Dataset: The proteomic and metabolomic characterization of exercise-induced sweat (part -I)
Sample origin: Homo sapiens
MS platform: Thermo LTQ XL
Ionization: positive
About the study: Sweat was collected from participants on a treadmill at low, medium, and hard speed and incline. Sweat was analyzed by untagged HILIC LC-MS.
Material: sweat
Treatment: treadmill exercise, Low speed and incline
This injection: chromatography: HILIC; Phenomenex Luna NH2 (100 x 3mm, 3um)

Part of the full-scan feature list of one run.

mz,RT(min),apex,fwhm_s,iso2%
87.091,0.16,1.5e5,11,-
74.060,0.17,1.5e5,3,-
195.123,0.19,1.6e5,12,-
217.104,0.21,1.8e5,3,-
186.878,0.30,1.5e5,2,-
74.060,0.33,1.4e5,4,-
186.869,0.35,1.8e5,2,-
124.086,0.37,1.6e5,4,-
74.060,0.41,1.7e5,14,-
186.870,0.42,1.6e5,3,-
217.105,0.45,1.7e5,5,-
186.883,0.53,1.4e5,2,-
328.214,0.55,3.7e5,1,-
366.320,0.56,4.3e5,2,-
372.241,0.56,4.2e5,2,-
416.267,0.56,3.2e5,2,-
284.190,0.56,2.9e5,1,-
350.325,0.56,2.4e5,1,-
460.292,0.57,2.3e5,2,-
322.296,0.57,2.8e5,2,-
105.042,0.57,5.5e5,2,-
163.133,0.57,2.3e5,2,-
426.304,0.57,2.1e5,1,-
500.378,0.58,2.5e5,2,-
186.878,0.58,1.6e5,2,-
338.253,0.58,5.5e5,1,-
321.225,0.58,2.5e5,1,-
382.281,0.58,1.8e5,1,-
442.335,0.58,1.8e5,1,-
349.198,0.59,1.7e5,1,-
432.236,0.59,4.7e5,1,-
415.210,0.59,1.8e5,1,-
207.159,0.59,8.5e5,1,-
224.185,0.59,4.0e5,2,-
344.243,0.59,2.7e5,1,-
186.867,0.59,1.6e5,1,-
251.185,0.60,4.0e5,2,-
309.227,0.60,1.8e5,1,-
277.106,0.60,1.7e5,1,-
238.120,0.60,1.7e6,2,-
223.117,0.60,2.0e5,2,-
240.144,0.61,3.2e5,1,-
412.253,0.61,2.7e5,1,-
427.265,0.63,4.1e5,1,-
367.208,0.64,1.5e5,1,-
195.122,0.65,7.1e6,1,-
239.149,0.65,3.4e6,1,-
217.104,0.65,3.3e6,1,-
388.253,0.65,3.2e6,1,-
256.175,0.65,3.1e6,1,-
344.227,0.65,2.9e6,1,-
300.201,0.65,2.9e6,1,-
432.279,0.65,2.4e6,1,-
476.305,0.65,1.9e6,1,-
520.331,0.65,1.1e6,1,-
261.131,0.65,1.0e6,1,-
283.175,0.65,8.0e5,1,-
368.424,0.65,4.7e5,1,-
305.157,0.65,4.1e5,1,-
233.078,0.65,3.9e5,1,-
393.210,0.65,3.0e5,1,-
277.104,0.65,2.8e5,1,-
327.200,0.65,2.6e5,1,-
423.273,0.65,2.5e5,1,-
349.181,0.65,2.2e5,1,-
212.149,0.66,2.9e6,1,-
369.383,0.66,1.2e6,1,-
240.180,0.66,8.0e5,3,-
284.207,0.66,4.5e5,3,-
230.248,0.66,8.3e5,1,-
316.321,0.66,6.8e5,1,-
288.290,0.66,5.8e5,1,-
419.348,0.66,2.2e5,1,-
130.159,0.66,1.7e6,1,-
328.232,0.67,1.8e5,2,-
185.128,0.67,3.4e5,2,-
107.966,0.68,2.0e5,2,-
100.075,0.68,3.2e5,4,-
74.060,0.73,1.6e5,15,-
161.032,0.76,3.6e5,4,-
197.103,0.77,1.8e5,4,-
139.050,0.78,2.2e7,3,-
121.039,0.78,2.1e6,3,-
144.982,0.79,1.4e5,4,-
369.383,0.83,1.9e5,3,-
130.159,0.84,5.5e5,4,-
186.883,0.84,1.4e5,1,-
409.148,0.85,1.9e5,1,-
64.015,0.88,1.4e7,5,-
79.989,0.88,1.6e6,5,-
102.066,0.89,3.1e5,5,-
121.072,0.89,5.2e5,3,-
230.247,0.89,2.0e5,3,-
61.039,0.89,8.5e6,5,-
105.042,0.89,2.8e6,5,-
65.019,0.89,3.7e5,5,-
427.161,0.90,2.1e5,5,-
83.021,0.91,1.9e5,3,-
78.066,0.91,5.4e5,4,-
409.150,0.92,2.5e5,6,-
116.070,0.92,1.7e5,1,-
102.127,1.03,3.1e5,5,-
409.150,1.05,1.4e5,2,-
236.123,1.06,1.8e5,4,-
124.086,1.06,1.4e5,5,-
235.119,1.08,1.6e6,5,-
139.050,1.10,2.1e7,4,-
217.104,1.12,1.8e5,2,-
136.048,1.13,1.7e5,2,-
227.125,1.14,4.1e5,2,-
74.060,1.14,1.5e5,8,-
87.091,1.14,1.5e5,4,-
114.066,1.15,1.7e6,4,-
343.295,1.15,3.7e5,6,-
118.086,1.16,5.0e5,5,-
116.070,1.17,2.4e5,4,-
90.055,1.18,2.4e5,4,-
74.096,1.22,1.9e6,20,-
104.107,1.29,8.7e6,2,-
90.055,1.31,1.5e5,5,-
343.296,1.32,2.5e5,5,-
241.203,1.36,1.8e5,1,-
287.043,1.37,1.8e5,2,-
74.060,1.37,1.5e5,3,-
179.040,1.40,5.4e5,10,-
177.043,1.40,4.9e5,6,-
285.046,1.40,3.2e5,1,-
283.050,1.42,1.6e5,5,-
90.091,1.43,4.6e6,3,-
72.081,1.43,2.0e5,3,-
181.038,1.43,1.8e5,7,-
88.075,1.51,3.1e5,10,-
217.104,1.51,1.5e5,3,-
104.107,1.55,2.4e5,6,-
217.104,1.55,2.4e5,2,-
74.060,1.56,1.9e5,35,-
116.070,1.58,1.9e5,23,-
186.866,1.63,1.4e5,2,-
87.091,1.72,1.4e5,4,-
195.122,1.79,2.2e5,22,-
217.104,1.79,2.6e5,7,-
246.169,1.82,1.5e5,1,-
87.091,1.82,1.4e5,4,-
186.881,1.83,1.5e5,1,-
87.091,2.05,1.7e5,10,-
217.104,2.09,2.0e5,7,-
231.170,2.12,2.9e5,7,-
106.086,2.12,1.9e5,10,-
86.096,2.16,1.4e5,2,-
186.874,2.20,1.5e5,1,-
217.104,2.21,1.9e5,2,-
116.070,2.22,1.7e5,17,-
126.022,2.25,2.0e5,5,-
90.091,2.35,1.6e5,12,-
186.883,2.35,1.6e5,3,-
139.050,2.41,1.7e5,2,-
74.096,2.44,1.7e6,81,-
217.104,2.44,1.8e5,10,-
74.060,2.48,1.6e5,11,-
186.874,2.49,1.8e5,1,-
100.112,2.51,4.5e5,86,-
87.091,2.52,1.4e5,6,-
409.147,2.53,1.4e5,2,-
217.104,2.57,1.9e5,15,-
195.122,2.58,1.8e5,27,-
182.160,2.58,2.2e5,8,-
186.857,2.60,1.5e5,2,-
115.086,2.62,1.8e6,10,-
74.060,2.63,1.5e5,7,-
186.889,2.64,1.5e5,1,-
116.070,2.64,1.8e5,12,-
186.876,2.69,2.0e5,3,-
61.039,2.72,1.5e5,5,-
217.105,2.75,1.6e5,2,-
409.151,2.79,1.5e5,5,-
167.089,2.83,2.6e5,8,-
118.086,2.83,5.0e5,10,-
353.123,2.83,1.5e5,3,-
120.080,2.85,1.5e5,3,-
138.116,2.86,6.1e5,16,-
132.102,2.86,5.1e6,17,-
176.113,2.87,1.0e7,8,-
166.086,2.87,1.9e6,8,-
175.109,2.88,7.7e5,9,-
129.104,2.88,5.5e5,8,-
133.105,2.89,3.6e5,15,-
139.050,2.91,1.5e5,6,-
195.123,2.93,1.5e5,4,-
427.160,2.94,2.6e5,18,-
409.147,2.95,1.6e5,3,-
409.150,2.96,1.8e5,6,-
139.119,3.01,1.4e7,17,-
92.110,3.02,1.1e6,16,-
86.096,3.03,4.8e5,16,-
62.060,3.07,2.7e5,8,-
195.122,3.08,1.7e5,3,-
186.873,3.11,1.5e5,1,-
217.104,3.12,1.6e5,1,-
124.087,3.14,1.4e5,14,-
74.060,3.15,1.7e5,39,-
